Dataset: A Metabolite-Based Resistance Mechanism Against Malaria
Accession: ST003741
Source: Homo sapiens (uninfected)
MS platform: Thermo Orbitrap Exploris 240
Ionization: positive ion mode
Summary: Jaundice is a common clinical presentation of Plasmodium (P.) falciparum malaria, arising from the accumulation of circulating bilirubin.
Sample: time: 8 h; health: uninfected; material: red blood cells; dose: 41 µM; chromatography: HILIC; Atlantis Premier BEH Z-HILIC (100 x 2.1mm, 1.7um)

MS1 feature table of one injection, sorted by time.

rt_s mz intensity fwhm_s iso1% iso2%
875 758.399 7.5e4 5 - -
876 842.444 1.5e5 4 - -
876 838.553 1.3e5 16 - -
876 896.760 1.1e5 15 - -
876 896.880 9.1e4 18 - -
876 896.348 8.7e4 15 - -
876 894.230 8.5e4 30 - -
876 835.606 8.1e4 8 - -
876 889.469 7.9e4 19 - -
876 794.209 7.9e4 13 - -
877 798.632 1.2e5 7 - -
877 837.441 1.1e5 12 - -
877 795.366 9.6e4 26 - -
877 839.164 9.2e4 7 - -
877 759.151 7.6e4 6 127 -
877 858.449 7.4e4 6 - -
877 798.473 7.1e4 9 - -
877 796.683 6.9e4 8 - -
877 887.407 6.8e4 9 - -
878 850.502 9.4e4 8 - -
878 843.276 9.0e4 25 - -
879 892.234 1.8e5 13 - -
879 892.175 1.7e5 10 - -
879 887.999 1.4e5 16 - -
879 723.144 9.2e4 9 - -
879 794.262 8.0e4 6 - -
879 885.690 7.8e4 7 - -
880 837.996 1.0e5 29 69 -
880 840.777 8.5e4 8 - -
881 891.353 1.5e5 8 - -
881 837.829 1.3e5 8 - -
881 796.526 9.2e4 13 - -
881 894.348 8.9e4 14 - -
881 850.558 7.1e4 6 - -
882 802.314 1.4e5 6 - -
882 802.418 1.0e5 18 - -
882 794.316 9.2e4 13 - -
882 795.578 7.2e4 6 - -
882 802.576 7.0e4 9 - -
883 795.526 1.0e5 4 - -
883 886.526 1.0e5 9 87 -
883 779.426 8.4e4 15 - -
883 759.702 8.0e4 15 - -
884 721.239 2.9e5 18 - -
884 721.192 2.3e5 7 - -
884 841.834 2.1e5 21 - -
884 759.251 1.6e5 8 - -
884 800.102 1.1e5 18 - -
884 839.721 1.1e5 20 - -
885 896.819 1.4e5 10 - -
885 837.273 1.1e5 9 - -
885 798.579 9.4e4 9 - -
885 813.162 7.9e4 6 - -
886 896.408 1.7e5 18 - -
886 798.000 1.6e5 23 - -
886 838.609 1.3e5 5 106 -
886 813.109 1.3e5 21 - -
886 779.699 1.2e5 24 - -
886 890.291 1.0e5 11 - -
886 885.522 1.0e5 30 - -
886 756.499 1.0e5 7 - -
886 798.527 8.9e4 5 - -
886 813.215 8.3e4 23 - -
886 894.465 6.6e4 6 - -
886 759.451 2.2e5 6 - -
886 794.630 2.1e5 6 - -
886 888.114 2.0e5 6 - -
886 798.158 1.8e5 6 - -
886 449.076 1.6e5 6 - -
886 846.607 1.5e5 18 - -
886 891.410 1.5e5 16 - -
886 844.663 1.4e5 7 - -
886 836.999 1.1e5 9 - -
886 887.938 9.8e4 13 - -
886 887.231 9.6e4 25 - -
886 799.944 9.1e4 15 - -
886 843.110 9.0e4 6 - -
886 210.110 8.9e4 53 - -
886 892.468 8.4e4 6 - -
886 793.313 7.0e4 6 - -
887 431.102 6.6e5 7 12 -
887 842.776 1.9e5 10 - -
887 838.164 1.7e5 11 - -
887 759.651 1.6e5 16 - -
887 888.174 1.4e5 16 76 76
887 839.443 1.2e5 19 - -
887 453.083 1.2e5 6 - -
887 839.553 1.2e5 7 - -
887 805.792 1.1e5 11 - -
887 800.315 1.1e5 8 - -
887 793.893 9.8e4 17 - -
887 837.162 6.9e4 7 121 -
888 841.888 1.2e5 18 - -
888 894.407 1.1e5 7 - -
888 836.440 1.1e5 9 - -
888 754.397 9.4e4 14 - -
888 795.946 9.2e4 13 - -
888 756.600 6.8e4 11 - -
888 754.298 6.6e4 8 - -
889 842.166 1.8e5 8 - -
889 844.719 1.5e5 22 59 -
889 796.684 1.1e5 12 - -
889 888.763 1.1e5 14 - -
889 891.469 1.0e5 21 - -
889 800.208 9.9e4 14 - -
889 895.641 9.6e4 7 - -
890 798.421 1.6e5 10 - -
890 798.999 1.1e5 18 - -
890 886.231 9.6e4 6 - -
890 846.165 8.9e4 13 - -
890 887.820 8.5e4 7 - -
890 887.761 7.0e4 18 - -
891 889.822 2.4e5 14 - -
891 844.997 1.3e5 16 - -
891 889.116 1.2e5 16 - -
891 756.951 8.0e4 5 - -
892 799.633 1.0e5 25 - -
892 758.101 9.6e4 7 - -
892 886.407 8.3e4 13 - -
893 794.208 1.6e5 13 - -
893 839.832 1.2e5 8 - -
893 843.219 1.1e5 30 - -
893 837.941 1.1e5 17 - -
893 858.336 1.1e5 10 - -
893 850.113 1.0e5 10 - -
893 688.410 9.8e4 8 - -
893 890.234 8.0e4 14 - -
894 757.051 3.4e5 12 - -
894 802.207 2.1e5 25 - -
894 796.526 1.6e5 13 - -
894 797.789 1.3e5 13 - -
894 858.450 1.3e5 9 - -
894 802.524 9.8e4 8 - -
894 765.402 7.8e4 6 - -
894 758.200 7.1e4 13 - -
895 800.155 2.0e5 6 - -
895 797.895 1.7e5 10 - -
895 838.666 1.5e5 15 - -
895 891.645 1.2e5 21 - -
895 892.880 9.9e4 14 - -
895 894.761 8.5e4 6 - -
895 424.101 6.7e4 6 - -
895 804.417 6.6e4 8 - -
896 843.778 2.6e5 30 - -
896 892.057 1.8e5 12 - -
896 756.549 1.5e5 9 - -
896 688.593 1.2e5 12 - -
896 798.684 8.6e4 4 - -
897 723.384 1.6e5 9 - -
897 843.944 1.6e5 17 - -
897 892.234 1.5e5 12 - -
897 890.116 1.3e5 8 - -
897 845.886 1.2e5 11 - -
897 843.165 1.1e5 6 - -
897 793.998 1.0e5 17 - -
897 838.499 1.0e5 12 - -
897 845.719 8.3e4 11 - -
898 844.163 1.9e5 8 - -
898 892.410 1.1e5 10 - -
898 893.643 1.1e5 10 - -
898 800.207 9.8e4 11 - -
898 721.478 2.7e5 11 - -
898 840.555 2.6e5 15 - -
898 839.277 1.7e5 13 - -
898 838.553 1.5e5 9 - -
898 805.687 1.4e5 21 - -
898 688.456 1.4e5 6 - -
898 894.172 1.4e5 12 - -
898 893.529 1.3e5 13 - -
898 887.584 1.1e5 18 - -
898 794.419 9.7e4 9 - -
898 849.218 9.4e4 14 - -
898 849.885 8.9e4 8 - -
898 896.054 8.3e4 8 - -
899 847.052 2.2e5 16 - -
899 894.409 1.3e5 6 - -
899 849.663 1.2e5 7 - -
899 893.587 1.2e5 11 - -
899 842.887 9.4e4 15 - -
899 754.949 9.1e4 8 - -
900 888.468 1.4e5 8 - -
900 839.387 1.3e5 23 - -
900 759.098 1.2e5 12 - -
900 813.109 1.2e5 6 - -
900 800.418 1.1e5 9 - -
900 836.831 8.9e4 7 - -
900 793.103 8.8e4 10 - -
901 757.551 4.4e5 9 - -
901 799.475 3.3e5 8 - -
901 894.113 2.5e5 18 - -
901 890.057 1.6e5 18 - -
901 794.946 1.4e5 29 - -
901 887.939 1.3e5 12 - -
901 758.050 1.2e5 8 - -
901 212.043 1.2e5 46 - -
901 798.946 1.2e5 14 - -
901 799.735 1.1e5 11 - -
901 794.314 1.1e5 10 - -
901 887.527 1.1e5 21 - -
901 847.660 1.1e5 6 - -
